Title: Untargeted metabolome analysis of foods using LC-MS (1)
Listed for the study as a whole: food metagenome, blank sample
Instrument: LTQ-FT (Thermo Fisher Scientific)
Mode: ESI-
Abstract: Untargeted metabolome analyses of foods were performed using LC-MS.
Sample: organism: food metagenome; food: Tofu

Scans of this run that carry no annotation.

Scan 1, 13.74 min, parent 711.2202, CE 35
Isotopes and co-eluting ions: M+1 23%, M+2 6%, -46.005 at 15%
(665.311 999),(692.855 102),(351.251 90),(207.011 85),(238.068 63),(368.974 55),(519.584 55),(382.061 54),(366.185 48),(536.661 37),(425.867 33),(678.513 30),(343.757 28),(327.896 24),(458.393 21)

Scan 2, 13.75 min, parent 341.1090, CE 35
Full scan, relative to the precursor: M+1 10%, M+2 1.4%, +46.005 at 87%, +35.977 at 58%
(178.999 999),(161.010 169),(143.014 155),(112.981 130),(119.083 90),(130.984 87),(100.881 73),(124.921 24)

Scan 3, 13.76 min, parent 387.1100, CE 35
(341.151 999),(342.974 96),(191.031 72),(369.048 56),(368.170 53),(172.964 34),(239.080 33),(213.083 24)

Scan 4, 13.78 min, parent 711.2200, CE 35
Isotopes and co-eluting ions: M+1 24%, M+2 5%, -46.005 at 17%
(665.273 999),(537.002 169),(692.871 128),(447.854 57),(369.172 44),(480.986 44),(366.051 41),(311.358 40),(513.267 37),(522.287 36),(675.005 35),(547.948 32),(666.422 31),(372.048 30),(577.873 28),(690.527 26),(573.224 26),(576.846 24),(582.763 24),(503.573 21)

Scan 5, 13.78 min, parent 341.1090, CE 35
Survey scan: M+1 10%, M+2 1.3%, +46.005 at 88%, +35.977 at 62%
(178.989 999),(160.894 193),(112.904 179),(142.967 176),(118.956 135),(130.961 70),(148.849 42),(100.966 41),(124.988 36)

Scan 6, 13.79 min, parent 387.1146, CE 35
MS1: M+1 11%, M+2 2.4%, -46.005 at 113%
(341.118 999),(191.083 64),(368.213 57),(343.153 45),(369.097 40),(239.135 29),(172.899 25),(283.061 22)

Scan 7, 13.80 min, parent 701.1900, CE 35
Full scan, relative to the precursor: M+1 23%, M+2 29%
(665.224 999),(503.133 34),(539.213 27),(442.935 27),(341.137 26)

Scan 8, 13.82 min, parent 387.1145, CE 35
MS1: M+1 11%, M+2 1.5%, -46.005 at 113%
(341.158 999),(191.070 85),(368.157 48),(343.018 46),(369.077 41),(283.067 36),(239.182 27)

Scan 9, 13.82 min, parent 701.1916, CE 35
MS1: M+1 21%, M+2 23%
(665.266 999),(539.267 30),(443.026 28),(502.995 27)

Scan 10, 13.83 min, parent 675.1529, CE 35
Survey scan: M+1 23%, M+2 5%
(483.081 999),(539.317 163),(333.225 113),(607.206 104),(501.061 89),(346.203 74),(513.232 62),(480.875 59),(481.839 54),(271.014 42),(540.215 40),(356.358 36),(657.559 36),(320.265 35),(318.077 33),(417.179 33),(440.172 29),(503.432 29),(348.924 27),(638.942 27),(463.199 23),(350.889 22),(246.984 21)

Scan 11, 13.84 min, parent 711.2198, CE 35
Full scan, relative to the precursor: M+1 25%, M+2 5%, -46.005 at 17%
(666.280 999),(665.357 309),(520.028 169),(369.670 136),(551.308 104),(504.826 88),(426.100 84),(676.180 80),(397.124 74),(595.451 71),(378.061 68),(693.921 63),(615.249 56),(693.172 49),(538.364 41),(667.787 40),(561.530 39),(650.831 39),(536.669 32),(578.434 30),(392.287 29),(350.883 29),(503.392 27),(271.997 26)

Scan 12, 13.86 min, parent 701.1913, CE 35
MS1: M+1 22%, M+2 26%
(665.270 999),(442.984 28),(539.270 26),(503.054 25)

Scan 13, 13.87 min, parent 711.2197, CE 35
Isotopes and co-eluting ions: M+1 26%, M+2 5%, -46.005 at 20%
(666.282 999),(650.915 519),(665.180 426),(500.111 327),(676.210 255),(365.997 174),(483.360 163),(675.058 154),(520.255 149),(369.317 137),(667.994 123),(632.172 93),(550.221 87),(454.664 82),(693.577 61),(538.090 57),(357.386 57)

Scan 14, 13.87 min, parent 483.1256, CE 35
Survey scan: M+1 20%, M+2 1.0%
(304.154 999),(303.085 793),(466.165 131),(259.063 89),(242.077 72),(260.136 63),(216.152 61),(241.129 52),(187.087 41),(465.242 35),(215.046 34),(188.057 20),(368.148 20)

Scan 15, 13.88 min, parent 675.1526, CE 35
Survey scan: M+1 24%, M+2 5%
(483.078 999),(656.889 122),(539.309 115),(503.262 99),(332.950 78),(571.230 74),(480.881 41),(390.292 39),(540.521 35),(499.905 34),(408.131 34),(577.081 31),(515.212 28),(343.720 25),(613.629 25),(481.991 24),(568.867 23),(394.946 22)

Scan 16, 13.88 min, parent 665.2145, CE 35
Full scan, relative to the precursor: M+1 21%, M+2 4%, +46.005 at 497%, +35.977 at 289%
(383.235 999),(485.204 253),(340.952 244),(443.014 102),(221.090 76),(503.038 59),(323.080 47),(425.255 37),(473.230 33),(408.195 21)

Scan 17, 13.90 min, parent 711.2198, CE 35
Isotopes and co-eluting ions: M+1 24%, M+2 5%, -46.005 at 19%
(665.325 999),(666.332 701),(369.066 345),(693.411 219),(455.384 196),(519.389 158),(520.251 155),(370.151 120),(608.265 116),(538.042 105),(578.024 77),(623.692 71),(676.176 60),(487.140 58),(461.177 46),(528.076 41),(391.237 38),(675.025 36),(346.314 36),(536.860 35),(265.963 29),(695.216 28),(505.103 27),(372.893 27),(502.156 26),(694.360 24),(667.659 22),(344.028 22)

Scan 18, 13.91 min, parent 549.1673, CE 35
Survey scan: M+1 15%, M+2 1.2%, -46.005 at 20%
(503.289 999)

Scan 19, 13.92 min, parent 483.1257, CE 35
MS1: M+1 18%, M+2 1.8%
(304.180 999),(303.097 889),(466.188 147),(259.065 126),(260.124 100),(242.102 80),(465.196 75),(215.210 68),(216.145 60),(241.056 50),(187.048 43),(285.045 28),(188.107 25),(286.029 20)

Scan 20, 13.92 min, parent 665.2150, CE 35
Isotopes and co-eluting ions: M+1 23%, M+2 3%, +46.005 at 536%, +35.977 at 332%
(383.233 999),(485.226 287),(341.056 268),(443.046 217),(503.143 47),(323.107 45),(221.080 34),(647.083 25),(545.351 22),(531.087 21)

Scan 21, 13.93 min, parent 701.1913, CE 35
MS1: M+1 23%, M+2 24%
(665.237 999),(666.304 884),(667.240 331),(541.060 70),(383.175 50),(341.196 44),(443.215 37),(485.231 26)

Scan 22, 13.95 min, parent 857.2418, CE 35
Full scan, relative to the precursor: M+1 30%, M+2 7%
(786.316 999),(811.629 639),(631.021 579),(798.167 437),(516.362 394),(626.160 277),(324.045 257),(374.398 210),(666.625 140)

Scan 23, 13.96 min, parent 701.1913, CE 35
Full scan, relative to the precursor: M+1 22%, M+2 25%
(665.232 999),(666.280 640),(667.240 260),(383.236 44),(485.133 34),(541.215 28),(443.145 22),(340.827 20)

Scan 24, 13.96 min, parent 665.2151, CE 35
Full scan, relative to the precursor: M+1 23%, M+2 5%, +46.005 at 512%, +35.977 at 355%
(383.176 999),(485.266 296),(341.023 252),(443.029 180),(323.123 101),(503.011 39),(221.059 36),(545.193 21),(494.255 20)

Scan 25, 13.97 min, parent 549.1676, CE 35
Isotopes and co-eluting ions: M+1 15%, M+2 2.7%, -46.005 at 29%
(503.238 999),(513.080 34)

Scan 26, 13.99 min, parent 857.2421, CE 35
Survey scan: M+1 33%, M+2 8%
(514.174 999),(812.403 389),(753.052 375),(819.853 366),(352.188 318),(666.509 275),(821.108 175),(411.308 162),(515.123 145),(676.209 128),(628.996 113),(723.363 108),(536.464 108),(512.120 86),(607.164 85),(682.361 75)

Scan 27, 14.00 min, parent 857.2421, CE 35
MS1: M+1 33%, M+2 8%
(814.748 999),(821.855 971),(723.879 804),(632.920 383),(666.149 361),(729.278 342),(793.859 342),(594.675 318),(483.829 185),(639.937 148)

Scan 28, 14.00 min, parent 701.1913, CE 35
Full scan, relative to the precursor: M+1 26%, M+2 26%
(665.297 999),(666.292 644),(667.262 238),(541.155 45),(442.900 41),(503.014 34),(341.094 27),(383.286 25),(485.276 23)

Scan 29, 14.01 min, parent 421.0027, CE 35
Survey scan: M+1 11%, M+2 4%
(190.978 999),(402.996 62),(316.978 52)

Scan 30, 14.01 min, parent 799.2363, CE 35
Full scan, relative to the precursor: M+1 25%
(456.803 999),(665.396 957),(762.183 458),(754.676 397),(515.782 336),(625.129 320),(709.211 318),(781.052 318),(666.583 315),(323.231 288),(528.069 270),(668.704 262),(471.200 246),(509.280 214),(632.604 211),(753.044 164),(303.150 156),(536.153 156),(607.108 132),(539.404 131),(780.228 82)
